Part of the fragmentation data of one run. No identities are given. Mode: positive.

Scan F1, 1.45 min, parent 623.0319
540.0033 <100>, 623.0315 <96>, 477.9850 <39>, 558.0146 <31>, 475.9893 <23>, 393.9631 <20>, 455.9829 <18>, 413.9703 <15>, 415.9648 <12>, 331.9441 <11>, 541.0081 <9>, 351.9509 <8>, 457.9784 <6>, 289.9311 <6>, 155.0589 <5>, 302.1224 <5>, 353.9462 <5>, 373.9565 <5>, 189.0666 <5>, 171.0535 <4>

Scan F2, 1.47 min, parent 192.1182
105.0404 <100>, 103.0239 <22>, 162.0318 <21>, 79.0212 <11>, 116.0215 <6>, 144.0197 <5>, 106.0433 <4>

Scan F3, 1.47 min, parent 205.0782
120.0532 <100>, 103.0244 <37>, 91.0225 <21>, 132.0550 <21>, 114.0137 <17>, 130.0383 <11>, 131.0240 <9>, 117.0304 <6>, 115.0257 <5>, 121.0558 <5>, 118.0369 <5>

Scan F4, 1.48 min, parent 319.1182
211.0682 <100>, 182.0626 <32>, 319.1181 <20>, 241.0820 <17>, 301.1060 <14>, 212.0717 <12>, 247.0714 <11>, 195.0722 <11>, 183.0688 <7>, 265.0821 <7>, 129.0753 <7>, 209.0524 <7>, 197.0514 <6>, 84.0483 <6>, 223.0685 <5>, 198.0596 <5>, 120.0536 <5>, 237.0857 <5>, 181.0547 <5>

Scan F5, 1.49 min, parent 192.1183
105.0403 <100>, 103.0244 <18>, 162.0329 <16>, 79.0205 <11>, 106.0442 <6>, 144.0189 <5>, 91.0220 <4>

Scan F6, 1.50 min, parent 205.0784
120.0532 <100>, 103.0242 <33>, 91.0226 <23>, 132.0544 <21>, 114.0133 <16>, 130.0392 <14>, 146.0354 <7>, 131.0222 <7>, 117.0297 <6>, 105.0414 <6>, 121.0566 <6>

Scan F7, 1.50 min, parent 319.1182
211.0681 <100>, 182.0630 <35>, 319.1181 <21>, 241.0809 <18>, 301.1060 <16>, 212.0710 <15>, 195.0715 <11>, 247.0709 <11>, 265.0825 <10>, 183.0680 <7>, 129.0757 <6>, 198.0592 <6>, 223.0692 <6>, 197.0508 <6>, 181.0551 <5>, 84.0480 <5>, 209.0528 <5>, 120.0527 <4>

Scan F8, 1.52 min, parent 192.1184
105.0402 <100>, 103.0247 <18>, 162.0320 <12>, 79.0209 <10>, 116.0221 <5>, 144.0199 <4>

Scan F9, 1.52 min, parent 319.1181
211.0683 <100>, 182.0629 <35>, 319.1175 <22>, 241.0813 <17>, 301.1060 <15>, 212.0715 <13>, 195.0727 <11>, 247.0716 <10>, 265.0830 <8>, 183.0672 <8>, 209.0526 <6>, 223.0694 <6>, 197.0521 <5>, 198.0593 <5>, 237.0853 <5>, 129.0758 <5>, 181.0553 <4>

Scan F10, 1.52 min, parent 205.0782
120.0532 <100>, 103.0243 <34>, 91.0227 <25>, 132.0545 <22>, 114.0136 <13>, 130.0386 <12>, 131.0228 <9>, 118.0360 <6>, 117.0296 <6>, 105.0396 <6>, 115.0259 <5>, 121.0579 <5>

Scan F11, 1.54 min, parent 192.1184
105.0403 <100>, 103.0243 <20>, 162.0326 <12>, 79.0204 <12>, 144.0191 <5>, 91.0223 <4>

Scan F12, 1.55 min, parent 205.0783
120.0532 <100>, 103.0242 <32>, 91.0222 <23>, 132.0549 <20>, 114.0139 <16>, 130.0388 <12>, 131.0227 <8>, 105.0398 <8>, 118.0355 <7>, 121.0565 <5>, 93.0393 <5>, 117.0288 <5>

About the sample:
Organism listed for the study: Skin microbe isolates
Acquired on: impact HD
Study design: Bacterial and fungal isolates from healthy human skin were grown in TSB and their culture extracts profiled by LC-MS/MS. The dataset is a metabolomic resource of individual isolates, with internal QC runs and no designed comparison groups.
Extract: SPE HLB, 100% MeOH elution
Material: culture extract of skin isolate
Setting: human skin isolate
Medium: TSB
Data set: Human Skin Microbiome Isolates
Tags: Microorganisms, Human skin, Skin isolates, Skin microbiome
